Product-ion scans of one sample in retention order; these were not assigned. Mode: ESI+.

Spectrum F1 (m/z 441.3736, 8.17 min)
{"data": [[55.0549, 14], [64.0660, 14], [69.0705, 22], [81.0703, 34], [83.0859, 19], [93.0701, 17], [95.0858, 64], [97.1015, 20], [107.0858, 38], [109.1014, 100], [119.0857, 21], [121.1013, 42], [123.1169, 35], [127.1118, 22], [133.1011, 27], [135.1168, 43], [147.1167, 25], [149.1324, 32], [161.1323, 26], [163.1478, 22], [189.1636, 18], [203.1792, 17]]}

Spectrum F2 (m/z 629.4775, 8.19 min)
{"data": [[55.0550, 23], [63.9476, 28], [67.0549, 68], [69.0705, 36], [71.0862, 71], [79.0548, 60], [81.0704, 100], [83.0861, 27], [91.0547, 36], [93.0703, 86], [95.0860, 79], [99.0809, 59], [105.0703, 30], [107.0859, 58], [109.1016, 41], [119.0858, 28], [121.1015, 55], [133.1013, 28], [135.1169, 53], [149.1324, 23], [161.1325, 32], [179.1432, 80]]}

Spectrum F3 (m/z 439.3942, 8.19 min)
{"data": [[57.0706, 17], [67.0549, 15], [69.0706, 30], [81.0704, 47], [83.0861, 23], [93.0704, 21], [95.0860, 79], [97.1017, 18], [107.0859, 45], [109.1015, 100], [119.0858, 19], [121.1014, 41], [123.1171, 54], [133.1013, 24], [135.1170, 36], [137.1326, 17], [147.1170, 23], [149.1325, 43], [159.1168, 16], [161.1325, 21], [163.1481, 31], [177.1638, 15]]}

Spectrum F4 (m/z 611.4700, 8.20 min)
{"data": [[55.0550, 25], [67.0549, 59], [69.0706, 30], [71.0862, 72], [79.0548, 64], [81.0705, 88], [83.0861, 23], [89.0603, 18], [91.0547, 39], [93.0704, 100], [95.0860, 74], [99.0809, 39], [105.0702, 32], [107.0859, 55], [109.1015, 30], [119.0859, 34], [121.1015, 54], [133.1013, 33], [135.1170, 46], [151.1118, 21], [161.1324, 25], [179.1432, 83]]}

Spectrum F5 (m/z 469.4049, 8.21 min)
{"data": [[55.0550, 24], [57.0707, 28], [63.9088, 21], [67.0549, 18], [69.0706, 53], [81.0705, 53], [83.0861, 79], [93.0704, 27], [95.0861, 93], [97.1017, 37], [107.0860, 53], [109.1016, 100], [119.0860, 22], [121.1016, 53], [123.1171, 66], [133.1013, 26], [135.1170, 39], [137.1325, 26], [147.1170, 25], [149.1327, 32], [161.1328, 20], [163.1484, 15]]}

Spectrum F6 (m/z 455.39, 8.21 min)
{"data": [[55.0550, 36], [69.0706, 57], [81.0705, 73], [83.0862, 47], [93.0704, 39], [95.0860, 100], [97.1017, 58], [107.0860, 91], [109.1016, 99], [119.0858, 54], [121.1015, 82], [123.1171, 88], [133.1014, 48], [135.1171, 64], [147.1170, 53], [149.1326, 50], [159.1169, 27], [161.1328, 44], [163.1482, 36], [175.1484, 32], [315.2689, 28], [455.3895, 90]]}

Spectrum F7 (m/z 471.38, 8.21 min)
{"data": [[55.0550, 26], [57.0707, 20], [67.0548, 20], [69.0706, 53], [81.0705, 63], [83.0861, 59], [93.0704, 27], [95.0860, 100], [97.1017, 39], [107.0860, 73], [109.1016, 100], [119.0859, 37], [121.1015, 75], [123.1171, 72], [133.1015, 43], [135.1170, 52], [145.1014, 19], [147.1169, 30], [149.1324, 30], [159.1170, 22], [161.1327, 25], [189.1635, 19]]}

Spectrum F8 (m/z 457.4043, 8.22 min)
{"data": [[69.0706, 24], [81.0705, 56], [83.0861, 22], [93.0704, 24], [95.0860, 69], [97.1016, 17], [107.0860, 48], [109.1016, 74], [119.0858, 24], [121.1015, 59], [123.1171, 100], [133.1014, 34], [135.1171, 47], [137.1329, 20], [147.1171, 39], [149.1326, 34], [159.1171, 19], [161.1326, 28], [163.1484, 19], [175.1484, 22], [177.1638, 20], [189.1643, 18]]}

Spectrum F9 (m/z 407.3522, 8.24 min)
{"data": [[57.0706, 30], [69.0341, 15], [69.0704, 25], [71.0861, 21], [81.0703, 21], [83.0860, 20], [85.1016, 18], [93.0702, 21], [95.0859, 31], [97.1014, 18], [107.0858, 42], [109.1014, 25], [123.0442, 26], [123.1169, 16], [125.0598, 16], [133.1012, 45], [135.1167, 31], [137.0596, 17], [137.0960, 15], [151.1115, 18], [161.0961, 41], [179.1065, 100]]}

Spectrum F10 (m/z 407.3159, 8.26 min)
{"data": [[57.0706, 7], [69.0705, 6], [71.0861, 5], [81.0704, 6], [93.0703, 21], [95.0860, 7], [105.0701, 5], [107.0858, 40], [109.1015, 8], [119.0857, 5], [121.0650, 12], [123.0441, 6], [123.1169, 5], [133.1012, 48], [135.1168, 20], [137.0597, 6], [137.0959, 4], [151.1116, 7], [161.0960, 51], [179.1066, 100], [180.1098, 8], [197.1169, 4]]}

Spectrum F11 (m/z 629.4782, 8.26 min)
{"data": [[55.0550, 26], [67.0548, 93], [69.0705, 58], [79.0547, 58], [81.0340, 24], [81.0704, 100], [83.0860, 28], [91.0546, 32], [93.0703, 85], [95.0495, 36], [95.0859, 81], [105.0702, 42], [107.0858, 66], [109.1014, 58], [119.0857, 38], [121.1012, 52], [133.1012, 42], [135.1167, 33], [147.1167, 30], [151.1117, 66], [161.1321, 27], [277.2162, 28]]}

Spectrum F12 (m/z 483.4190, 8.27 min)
{"data": [[69.0704, 43], [81.0703, 71], [83.0859, 36], [89.0600, 23], [93.0702, 30], [95.0858, 95], [97.1015, 22], [107.0857, 52], [109.1014, 100], [119.0855, 27], [121.1012, 65], [123.1168, 64], [133.1011, 35], [135.1167, 52], [137.1323, 35], [147.1167, 40], [149.1322, 36], [161.1323, 38], [163.1480, 29], [175.1480, 32], [189.1635, 34], [231.2103, 33]]}

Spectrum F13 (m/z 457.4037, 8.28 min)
{"data": [[55.0549, 24], [57.0706, 19], [69.0705, 40], [81.0704, 59], [83.0860, 29], [93.0702, 26], [95.0859, 92], [97.1015, 44], [107.0858, 64], [109.1014, 100], [119.0855, 19], [121.1013, 57], [123.1169, 73], [133.1015, 21], [135.1169, 48], [137.1323, 29], [147.1167, 24], [149.1326, 50], [161.1321, 19], [163.1480, 33], [175.1482, 14], [177.1638, 16]]}

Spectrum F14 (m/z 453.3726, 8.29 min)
{"data": [[69.0704, 20], [81.0703, 12], [83.0859, 14], [93.0702, 8], [95.0858, 18], [97.1015, 10], [107.0858, 17], [109.1014, 22], [119.0857, 14], [121.0649, 31], [121.1013, 13], [123.1169, 12], [135.0806, 8], [135.1167, 10], [147.1168, 10], [149.0959, 15], [149.1324, 9], [161.1324, 14], [163.1480, 11], [259.1692, 20], [315.2681, 20], [453.3728, 100]]}

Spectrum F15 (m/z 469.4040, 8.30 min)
{"data": [[55.0549, 26], [57.0706, 29], [69.0705, 73], [81.0704, 57], [83.0860, 49], [93.0703, 37], [95.0859, 100], [97.1016, 47], [107.0858, 85], [109.1014, 82], [119.0856, 37], [121.1013, 78], [123.1168, 57], [133.1013, 41], [135.1168, 59], [137.1325, 26], [147.1168, 44], [149.1324, 45], [159.1168, 23], [161.1324, 32], [163.1479, 24], [175.1481, 25]]}

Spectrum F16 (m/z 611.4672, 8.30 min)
{"data": [[55.0550, 28], [67.0548, 85], [69.0704, 38], [79.0547, 57], [81.0704, 100], [83.0860, 27], [91.0546, 40], [93.0703, 79], [95.0859, 88], [105.0702, 40], [107.0858, 55], [109.1014, 45], [119.0856, 45], [121.1013, 44], [131.0855, 30], [133.1012, 44], [135.1168, 33], [145.1011, 29], [147.1168, 30], [159.1168, 19], [161.1323, 22], [219.1745, 27]]}

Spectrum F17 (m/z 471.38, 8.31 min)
{"data": [[55.0550, 29], [57.0707, 27], [69.0704, 77], [81.0704, 76], [83.0859, 48], [93.0702, 38], [95.0858, 100], [97.1015, 53], [105.0701, 28], [107.0857, 84], [109.1014, 95], [119.0856, 47], [121.1012, 89], [123.1169, 59], [133.1011, 57], [135.1167, 64], [147.1165, 61], [149.1327, 47], [159.1170, 26], [161.1322, 42], [201.1634, 27], [203.1791, 28]]}

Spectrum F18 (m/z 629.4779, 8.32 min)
{"data": [[55.0549, 33], [67.0548, 83], [69.0704, 48], [79.0547, 61], [81.0704, 100], [83.0859, 38], [91.0545, 30], [93.0702, 72], [95.0859, 85], [105.0702, 51], [107.0858, 75], [109.1014, 55], [119.0857, 44], [121.1012, 50], [133.1012, 49], [135.1167, 33], [145.1012, 33], [147.1167, 40], [149.0961, 42], [159.1168, 24], [161.1328, 27], [275.2004, 25]]}

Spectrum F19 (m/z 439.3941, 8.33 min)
{"data": [[69.0705, 30], [81.0704, 49], [83.0861, 24], [93.0703, 25], [95.0860, 90], [97.1016, 22], [107.0859, 53], [109.1015, 100], [119.0856, 26], [121.1014, 50], [123.1170, 56], [133.1012, 32], [135.1169, 42], [137.1325, 18], [147.1169, 33], [149.1325, 42], [159.1170, 18], [161.1324, 28], [163.1481, 30], [175.1482, 19], [189.1639, 19], [191.1794, 16]]}

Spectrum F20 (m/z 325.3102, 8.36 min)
{"data": [[55.0548, 19], [57.0706, 100], [69.0705, 61], [71.0862, 70], [81.0704, 29], [83.0860, 50], [85.1016, 42], [93.0701, 13], [95.0860, 25], [97.0651, 16], [97.1015, 29], [107.0856, 13], [109.1014, 19], [111.1171, 8], [115.0756, 13], [121.1012, 26], [123.1164, 12], [125.0960, 16], [135.1171, 25], [149.1325, 21], [163.1479, 18], [223.1438, 20]]}

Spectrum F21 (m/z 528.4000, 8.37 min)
{"data": [[63.9483, 3], [81.0704, 1], [89.0603, 1], [95.0859, 1], [243.1199, 3], [528.3954, 100]]}

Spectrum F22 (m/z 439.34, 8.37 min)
{"data": [[69.0705, 30], [81.0703, 46], [83.0860, 23], [93.0703, 19], [95.0859, 65], [97.1015, 19], [107.0858, 44], [109.1014, 82], [119.0857, 19], [121.1013, 40], [123.1169, 45], [133.1012, 24], [135.1168, 39], [137.1325, 15], [147.1167, 29], [149.1325, 36], [159.1168, 13], [161.1322, 19], [163.1480, 27], [175.1478, 14], [177.1637, 15], [439.3394, 100]]}

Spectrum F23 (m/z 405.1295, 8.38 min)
{"data": [[57.0707, 7], [69.0705, 5], [71.0863, 7], [81.0704, 4], [95.0859, 4], [109.1013, 4], [141.0544, 5], [212.1184, 4], [253.0969, 12], [271.1083, 7], [281.0920, 37], [282.0956, 4], [283.1075, 9], [297.0878, 6], [299.1028, 12], [309.0870, 100], [310.0906, 13], [311.1030, 17], [327.0980, 12], [337.0821, 16], [345.1086, 4], [355.0926, 16]]}

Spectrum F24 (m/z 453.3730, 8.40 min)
{"data": [[69.0705, 20], [81.0705, 18], [83.0861, 14], [89.0603, 13], [95.0860, 36], [97.1015, 12], [107.0860, 26], [109.1016, 35], [119.0859, 22], [121.1014, 38], [123.1171, 20], [133.1013, 19], [135.1170, 23], [145.1012, 20], [147.1170, 22], [149.1327, 13], [159.1171, 18], [161.1328, 16], [163.1481, 12], [187.0367, 10], [187.1484, 16], [233.1539, 100]]}

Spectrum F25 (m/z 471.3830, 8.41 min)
{"data": [[55.0548, 17], [69.0705, 23], [81.0703, 29], [83.0860, 27], [93.0705, 24], [95.0858, 49], [97.1016, 25], [107.0856, 58], [109.1014, 100], [119.0857, 24], [121.1014, 61], [123.1171, 38], [127.1116, 19], [133.1011, 35], [135.1167, 64], [147.1166, 37], [149.0960, 18], [149.1325, 20], [159.1170, 24], [161.1323, 22], [175.1482, 18], [189.1635, 17]]}

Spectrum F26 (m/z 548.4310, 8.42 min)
{"data": [[57.0706, 26], [69.0704, 16], [71.0861, 11], [81.0703, 19], [83.0861, 16], [93.0703, 14], [95.0859, 22], [107.0859, 12], [109.1014, 16], [119.0853, 15], [121.1010, 10], [123.1169, 12], [133.1013, 15], [135.0804, 11], [149.0960, 11], [159.1173, 12], [163.1118, 15], [165.0909, 100], [205.1226, 13], [311.2941, 79], [429.3723, 12], [430.3783, 15]]}

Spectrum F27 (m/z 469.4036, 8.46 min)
{"data": [[55.0550, 36], [57.0707, 22], [69.0706, 57], [81.0705, 59], [83.0861, 44], [93.0704, 25], [95.0861, 82], [97.1018, 71], [107.0860, 65], [109.1016, 100], [119.0860, 34], [121.1015, 79], [123.1172, 58], [125.0966, 25], [133.1015, 41], [135.1171, 58], [137.1329, 20], [147.1171, 41], [149.1327, 46], [161.1327, 32], [163.1483, 28], [175.1484, 25]]}

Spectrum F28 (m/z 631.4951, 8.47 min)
{"data": [[55.0550, 27], [67.0549, 64], [69.0706, 41], [71.0862, 72], [79.0548, 32], [81.0705, 100], [83.0862, 36], [91.0548, 30], [93.0704, 73], [95.0860, 73], [99.0810, 60], [105.0702, 29], [107.0860, 51], [109.1015, 46], [119.0857, 24], [121.1014, 47], [133.1015, 30], [135.1170, 60], [147.1171, 23], [161.1325, 35], [179.1432, 91], [277.2163, 22]]}

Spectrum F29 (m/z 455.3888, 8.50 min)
{"data": [[55.0549, 24], [63.9409, 18], [69.0704, 40], [81.0704, 53], [83.0860, 43], [93.0701, 24], [95.0859, 79], [97.1016, 31], [105.0701, 20], [107.0858, 67], [109.1014, 88], [119.0856, 26], [121.1013, 81], [123.1169, 65], [133.1012, 37], [135.1168, 49], [137.1324, 34], [147.1168, 39], [149.1324, 100], [161.1325, 39], [163.1479, 29], [175.1481, 21]]}

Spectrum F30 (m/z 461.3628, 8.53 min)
{"data": [[55.0550, 26], [57.0706, 96], [69.0705, 85], [71.0862, 75], [81.0704, 82], [83.0861, 64], [85.1018, 37], [95.0860, 73], [97.1017, 43], [109.1016, 38], [111.1173, 25], [121.1015, 24], [123.1172, 23], [127.0392, 58], [137.0598, 100], [151.0755, 48], [159.1166, 22], [173.0962, 51], [179.0704, 28], [183.0653, 37], [187.1120, 26], [311.2945, 50]]}

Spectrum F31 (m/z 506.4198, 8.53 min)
{"data": [[55.0549, 8], [57.0706, 32], [67.0549, 13], [69.0706, 23], [71.0863, 25], [81.0705, 36], [83.0862, 21], [85.1018, 11], [93.0703, 13], [95.0860, 29], [97.1015, 14], [107.0859, 14], [109.1015, 20], [121.1014, 10], [123.1170, 10], [137.0598, 21], [173.0964, 14], [177.0910, 9], [187.1118, 14], [205.1223, 5], [311.2946, 100], [312.2981, 20]]}

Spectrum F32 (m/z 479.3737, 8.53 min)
{"data": [[57.0706, 100], [69.0705, 26], [71.0862, 88], [81.0705, 22], [83.0861, 24], [85.1017, 53], [93.0704, 14], [95.0860, 25], [97.1016, 20], [101.0601, 39], [107.0859, 16], [109.1015, 17], [111.1171, 12], [121.1014, 18], [123.1171, 13], [127.0756, 65], [129.0548, 53], [135.1169, 20], [149.1326, 21], [163.1483, 22], [177.1637, 14], [191.1792, 9]]}

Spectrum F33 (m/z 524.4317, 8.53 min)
{"data": [[57.0706, 100], [69.0706, 21], [71.0862, 99], [81.0704, 22], [83.0860, 22], [85.1017, 59], [95.0860, 23], [97.1017, 25], [101.0602, 30], [107.0860, 16], [109.1014, 21], [111.1170, 12], [121.1011, 14], [123.1176, 13], [127.0755, 79], [129.0548, 76], [135.1173, 17], [149.1326, 26], [163.1482, 24], [177.1636, 13], [191.1785, 12], [312.2961, 13]]}

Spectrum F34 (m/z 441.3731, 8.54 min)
{"data": [[55.0549, 33], [63.8948, 29], [69.0705, 66], [81.0704, 72], [83.0860, 49], [93.0702, 36], [95.0859, 95], [97.1016, 43], [105.0702, 23], [107.0858, 76], [109.1014, 94], [119.0858, 36], [121.1013, 100], [123.1169, 79], [133.1012, 45], [135.1168, 61], [137.1324, 33], [147.1167, 53], [149.1324, 81], [161.1322, 48], [163.1484, 34], [175.1483, 39]]}

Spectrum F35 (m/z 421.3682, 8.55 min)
{"data": [[55.0550, 14], [57.0706, 33], [69.0705, 48], [71.0862, 26], [81.0704, 33], [83.0860, 38], [85.1016, 13], [95.0859, 38], [97.1016, 27], [109.1014, 24], [111.1171, 13], [123.0806, 16], [123.1170, 16], [139.0754, 100], [141.0546, 19], [153.0910, 16], [167.1066, 13], [179.1068, 15], [181.1224, 23], [195.1381, 24], [207.1381, 26], [403.3571, 29]]}

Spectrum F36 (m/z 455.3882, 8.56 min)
{"data": [[57.0705, 17], [63.9171, 48], [69.0703, 43], [81.0702, 62], [83.0860, 38], [93.0700, 31], [95.0858, 85], [97.1014, 25], [105.0699, 19], [107.0858, 60], [109.1013, 100], [119.0855, 28], [121.1012, 61], [123.1168, 69], [133.1009, 34], [135.1168, 37], [137.1324, 29], [147.1168, 31], [149.1323, 60], [161.1321, 27], [163.1479, 28], [175.1479, 17]]}

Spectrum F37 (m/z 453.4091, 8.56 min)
{"data": [[67.0547, 15], [69.0704, 30], [81.0703, 53], [83.0859, 36], [93.0702, 17], [95.0858, 98], [107.0857, 40], [109.1013, 100], [119.0856, 17], [121.1012, 39], [123.1168, 68], [133.1009, 21], [135.1166, 33], [137.1323, 49], [147.1166, 22], [149.1323, 25], [159.1166, 16], [161.1323, 24], [163.1478, 26], [175.1478, 15], [177.1635, 18], [189.1637, 16]]}

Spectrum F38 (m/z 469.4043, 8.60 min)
{"data": [[55.0550, 36], [57.0706, 19], [69.0705, 57], [81.0704, 51], [83.0860, 48], [93.0702, 26], [95.0859, 81], [97.1016, 78], [107.0858, 66], [109.1015, 100], [119.0857, 28], [121.1014, 75], [123.1170, 62], [125.0962, 26], [133.1013, 39], [135.1169, 50], [147.1168, 40], [149.1325, 45], [161.1324, 32], [163.1481, 25], [175.1481, 23], [192.0631, 50]]}

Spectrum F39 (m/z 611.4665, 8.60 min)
{"data": [[67.0549, 74], [69.0705, 34], [71.0862, 25], [79.0547, 55], [81.0704, 100], [91.0546, 30], [93.0703, 85], [95.0859, 88], [105.0702, 40], [107.0858, 60], [109.1014, 39], [119.0857, 46], [121.1013, 55], [131.0857, 31], [133.1012, 47], [135.1168, 43], [145.1012, 43], [147.1168, 41], [159.1167, 38], [161.1324, 34], [179.1431, 26], [311.2945, 67]]}

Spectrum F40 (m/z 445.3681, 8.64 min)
{"data": [[55.0550, 20], [57.0706, 79], [69.0705, 64], [71.0861, 61], [81.0703, 27], [83.0860, 43], [85.1017, 30], [95.0859, 31], [97.1016, 30], [109.1012, 20], [123.0442, 19], [137.0597, 100], [139.0753, 19], [151.0389, 29], [151.0753, 35], [165.0909, 34], [181.0492, 22], [189.1274, 15], [193.1224, 19], [197.0445, 62], [399.3630, 19], [417.3734, 39]]}

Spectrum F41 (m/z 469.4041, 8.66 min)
{"data": [[55.0549, 35], [69.0705, 60], [81.0704, 56], [83.0861, 37], [89.0602, 35], [93.0702, 24], [95.0859, 82], [97.1016, 66], [107.0858, 72], [109.1015, 100], [119.0856, 30], [121.1013, 74], [123.1170, 55], [125.0961, 22], [133.1013, 43], [135.1168, 52], [137.1326, 19], [147.1169, 34], [149.1325, 50], [161.1326, 28], [163.1478, 32], [175.1481, 22]]}

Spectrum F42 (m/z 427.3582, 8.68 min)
{"data": [[69.0705, 32], [81.0704, 37], [83.0860, 25], [93.0703, 21], [95.0860, 100], [97.1016, 21], [107.0859, 53], [109.1015, 90], [111.1172, 20], [119.0856, 23], [121.1014, 66], [123.1170, 39], [133.1012, 26], [135.1169, 47], [137.1326, 36], [147.1167, 28], [149.1325, 52], [161.1325, 21], [165.0909, 30], [175.1484, 21], [205.1950, 28], [217.1949, 26]]}

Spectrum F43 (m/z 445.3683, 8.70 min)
{"data": [[55.0550, 30], [57.0706, 73], [69.0705, 91], [71.0861, 51], [81.0704, 62], [83.0861, 68], [85.1017, 35], [93.0704, 24], [95.0859, 53], [97.1015, 47], [107.0860, 30], [109.1014, 35], [111.1171, 28], [121.1014, 24], [123.1170, 19], [135.1169, 18], [137.0598, 26], [139.0753, 100], [149.1327, 20], [151.0752, 25], [165.0548, 22], [165.0910, 38]]}

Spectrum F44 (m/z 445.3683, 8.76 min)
{"data": [[55.0549, 11], [57.0707, 33], [69.0705, 37], [71.0861, 21], [81.0705, 23], [83.0862, 30], [85.1017, 13], [95.0861, 20], [97.1017, 22], [107.0859, 12], [109.1016, 11], [111.1172, 9], [125.0600, 27], [135.0805, 11], [137.0599, 82], [139.0756, 23], [151.0754, 22], [165.0914, 23], [175.1119, 9], [179.0705, 100], [180.0741, 10], [417.3725, 10]]}

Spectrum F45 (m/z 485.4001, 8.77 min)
{"data": [[55.0550, 32], [69.0707, 53], [81.0706, 57], [83.0862, 37], [93.0706, 27], [95.0862, 100], [97.1018, 50], [107.0860, 67], [109.1018, 87], [119.0861, 35], [121.1016, 87], [123.1173, 74], [125.0967, 23], [133.1015, 51], [135.1171, 51], [147.1170, 39], [149.1329, 36], [159.1171, 33], [161.1330, 34], [173.1328, 21], [175.1483, 22], [189.1640, 21]]}

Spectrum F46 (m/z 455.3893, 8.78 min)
{"data": [[55.0551, 33], [57.0707, 21], [69.0706, 48], [81.0705, 56], [83.0862, 46], [93.0704, 42], [95.0860, 100], [97.1017, 56], [105.0704, 19], [107.0860, 80], [109.1016, 84], [119.0858, 32], [121.1015, 75], [123.1172, 59], [133.1015, 36], [135.1171, 63], [137.1326, 19], [147.1169, 50], [149.1327, 54], [161.1329, 35], [163.1483, 25], [175.1487, 22]]}

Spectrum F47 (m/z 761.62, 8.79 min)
{"data": [[58.0661, 8], [60.0818, 2], [67.0552, 3], [81.0709, 3], [95.0864, 2], [144.1026, 17], [162.1132, 5], [236.1503, 100], [237.1538, 14], [478.3550, 5], [479.3602, 2], [480.3707, 11], [481.3733, 5], [482.3832, 4], [496.3658, 9], [497.3693, 4], [498.3813, 22], [499.3847, 9], [500.3958, 6], [501.4012, 2]]}

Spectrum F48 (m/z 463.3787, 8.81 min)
{"data": [[57.0706, 92], [69.0706, 82], [71.0498, 55], [71.0862, 60], [81.0705, 42], [83.0861, 73], [85.1017, 36], [95.0861, 51], [97.1016, 56], [109.1016, 39], [111.1174, 36], [125.0600, 100], [127.0393, 66], [137.0599, 70], [139.0757, 53], [151.0758, 22], [165.0910, 32], [167.0704, 51], [177.0912, 97], [179.0708, 28], [403.3574, 28], [445.3686, 28]]}

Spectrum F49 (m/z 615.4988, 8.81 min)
{"data": [[55.0549, 24], [67.0549, 66], [69.0705, 56], [79.0548, 26], [81.0704, 100], [83.0860, 40], [89.0602, 50], [93.0703, 52], [95.0860, 95], [97.1017, 27], [105.0702, 27], [107.0858, 46], [109.1015, 67], [119.0859, 39], [121.1015, 54], [123.1170, 31], [133.1012, 38], [135.1169, 41], [145.1014, 27], [147.1167, 35], [149.1328, 27], [159.1167, 23]]}

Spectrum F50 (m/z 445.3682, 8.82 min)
{"data": [[55.0549, 17], [57.0705, 64], [69.0705, 71], [71.0861, 44], [81.0703, 29], [83.0860, 40], [85.1015, 20], [95.0859, 25], [97.1014, 31], [109.1014, 14], [137.0596, 100], [139.0752, 22], [151.0749, 29], [161.1325, 15], [165.0908, 36], [167.0704, 17], [175.1116, 14], [177.0907, 44], [179.0702, 47], [189.1272, 14], [399.3617, 18], [417.3731, 18]]}

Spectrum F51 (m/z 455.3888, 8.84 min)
{"data": [[55.0549, 24], [57.0705, 22], [69.0704, 49], [81.0703, 49], [83.0859, 45], [93.0703, 23], [95.0858, 91], [97.1014, 58], [107.0858, 65], [109.1014, 85], [119.0855, 24], [121.1013, 61], [123.1169, 100], [133.1009, 29], [135.1167, 50], [137.1320, 19], [147.1166, 30], [149.1322, 33], [161.1323, 39], [163.1481, 29], [167.1064, 25], [175.1476, 23]]}

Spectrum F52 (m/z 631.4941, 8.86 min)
{"data": [[64.0594, 27], [67.0548, 56], [69.0704, 25], [71.0861, 56], [79.0547, 37], [81.0703, 72], [83.0861, 23], [91.0546, 24], [93.0702, 63], [95.0859, 61], [99.0807, 48], [105.0701, 26], [107.0859, 43], [109.1014, 29], [119.0857, 24], [121.1013, 49], [133.1008, 25], [135.1167, 46], [149.1323, 18], [161.1322, 25], [179.1430, 100], [277.2167, 22]]}

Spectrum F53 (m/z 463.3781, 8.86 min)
{"data": [[55.0549, 16], [57.0706, 45], [64.0681, 16], [69.0705, 46], [71.0861, 30], [81.0703, 19], [83.0860, 39], [85.1017, 18], [95.0859, 18], [97.1015, 27], [111.1171, 15], [125.0597, 28], [127.0391, 19], [137.0595, 37], [139.0752, 47], [151.0755, 20], [165.0546, 20], [167.0700, 20], [177.0909, 100], [179.0702, 30], [403.3570, 15], [445.3681, 30]]}

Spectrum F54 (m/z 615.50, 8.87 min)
{"data": [[67.0549, 66], [69.0705, 37], [71.0860, 24], [79.0547, 31], [81.0703, 100], [83.0860, 36], [89.0601, 45], [93.0702, 48], [95.0859, 88], [105.0702, 23], [107.0857, 51], [109.1012, 59], [119.0854, 38], [121.1012, 47], [123.1165, 22], [133.1013, 38], [135.1167, 48], [145.1012, 25], [147.1164, 25], [149.1326, 29], [161.1325, 30], [173.1324, 22]]}

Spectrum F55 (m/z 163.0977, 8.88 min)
{"data": [[54.0345, 83], [68.0499, 3], [80.0376, 3], [81.0452, 67], [93.0701, 6], [95.0608, 16], [97.0762, 6], [107.0857, 11], [110.0710, 3], [113.9637, 2], [120.0552, 5], [121.0635, 4], [121.1015, 3], [122.0714, 100], [135.0801, 2], [135.1040, 6], [136.0869, 56], [140.0816, 7], [145.1012, 3], [146.0717, 3], [149.1196, 2], [163.0979, 99]]}

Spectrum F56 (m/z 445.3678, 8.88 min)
{"data": [[55.0549, 18], [57.0706, 49], [64.0581, 25], [69.0705, 60], [71.0861, 40], [81.0703, 32], [83.0860, 41], [85.1015, 18], [95.0858, 27], [97.1016, 35], [107.0858, 18], [109.1014, 16], [111.1171, 16], [137.0597, 32], [139.0753, 61], [151.0752, 20], [165.0545, 25], [165.0909, 24], [177.0910, 100], [179.0703, 24], [203.1067, 15], [403.3563, 16]]}

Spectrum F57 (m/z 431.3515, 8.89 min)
{"data": [[55.0549, 12], [57.0705, 35], [69.0704, 37], [71.0860, 28], [81.0702, 6], [83.0859, 30], [85.1015, 14], [95.0858, 5], [97.1014, 21], [109.1016, 4], [111.1169, 10], [151.0751, 9], [165.0907, 9], [167.0700, 100], [168.0734, 6], [175.0751, 5], [177.0905, 7], [179.0701, 8], [189.0902, 5], [193.0851, 4], [203.1063, 5], [207.1011, 6]]}

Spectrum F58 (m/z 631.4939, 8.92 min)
{"data": [[67.0548, 88], [69.0704, 61], [79.0548, 49], [81.0339, 26], [81.0703, 100], [83.0862, 32], [93.0702, 75], [95.0495, 38], [95.0858, 71], [97.1017, 27], [105.0702, 32], [107.0858, 54], [109.1014, 51], [119.0857, 28], [121.1012, 35], [123.1170, 24], [133.1010, 47], [135.1167, 31], [147.1168, 37], [151.1118, 83], [161.1326, 34], [277.2153, 43]]}

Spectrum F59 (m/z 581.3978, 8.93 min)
{"data": [[69.0705, 18], [81.0705, 24], [91.0549, 19], [93.0703, 47], [95.0861, 25], [105.0702, 42], [107.0860, 43], [109.1017, 23], [119.0857, 62], [121.1014, 100], [131.0856, 24], [133.1013, 34], [143.0857, 22], [145.1011, 42], [149.0955, 23], [157.1011, 49], [159.1169, 24], [167.1066, 58], [171.1167, 22], [173.1327, 20], [215.1434, 21], [233.1537, 67]]}

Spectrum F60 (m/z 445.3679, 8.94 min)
{"data": [[55.0549, 22], [57.0706, 58], [69.0705, 72], [71.0862, 36], [81.0704, 43], [83.0860, 58], [85.1017, 20], [93.0703, 20], [95.0859, 42], [97.1016, 42], [107.0858, 24], [109.1014, 29], [111.1171, 26], [121.1014, 20], [123.1170, 14], [135.1170, 19], [139.0753, 100], [149.1325, 19], [151.0754, 15], [163.1480, 16], [165.0545, 24], [165.0911, 28]]}

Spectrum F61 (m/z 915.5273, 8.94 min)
{"data": [[81.0704, 5], [95.0860, 5], [101.0715, 4], [107.0857, 4], [473.1972, 4], [474.2051, 21], [475.2103, 8], [506.2305, 12], [519.2477, 8], [529.2211, 3], [533.2189, 10], [534.2241, 6], [545.2195, 8], [546.2216, 4], [547.2344, 100], [548.2386, 20], [579.2610, 18], [580.2662, 4], [605.2394, 5], [606.2476, 20], [607.2551, 52], [608.2591, 10]]}

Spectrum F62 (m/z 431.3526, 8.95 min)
{"data": [[55.0549, 13], [57.0706, 36], [69.0705, 40], [71.0861, 26], [81.0704, 6], [83.0860, 28], [85.1016, 13], [95.0859, 7], [97.1015, 19], [111.1170, 10], [151.0753, 11], [165.0912, 13], [167.0702, 100], [168.0742, 7], [175.0752, 5], [177.0912, 7], [179.0700, 9], [189.0905, 6], [193.0861, 6], [203.1062, 6], [207.1018, 8], [221.1176, 5]]}

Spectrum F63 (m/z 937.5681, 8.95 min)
{"data": [[404.1979, 7], [499.2343, 9], [500.2404, 8], [527.2693, 11], [533.2184, 13], [537.2504, 65], [538.2542, 15], [541.2447, 15], [555.2604, 36], [556.2652, 7], [571.2552, 85], [572.2623, 100], [573.2659, 16], [581.2396, 23], [582.2458, 8], [593.2390, 7], [599.2501, 75], [600.2530, 18], [613.2667, 7], [615.2800, 10], [641.2607, 17], [659.2704, 9]]}

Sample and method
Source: Euphorbiaceae
Instrument: Q-Exactive Plus
Preparation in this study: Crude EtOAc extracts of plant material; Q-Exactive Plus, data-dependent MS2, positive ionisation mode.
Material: plant crude extract
Method: Q-Exactive Plus, ddMS2, positive mode
Setting: New Caledonia
Extract: ethyl acetate
Study: New Caledonian Euphorbiaceae part1
MassIVE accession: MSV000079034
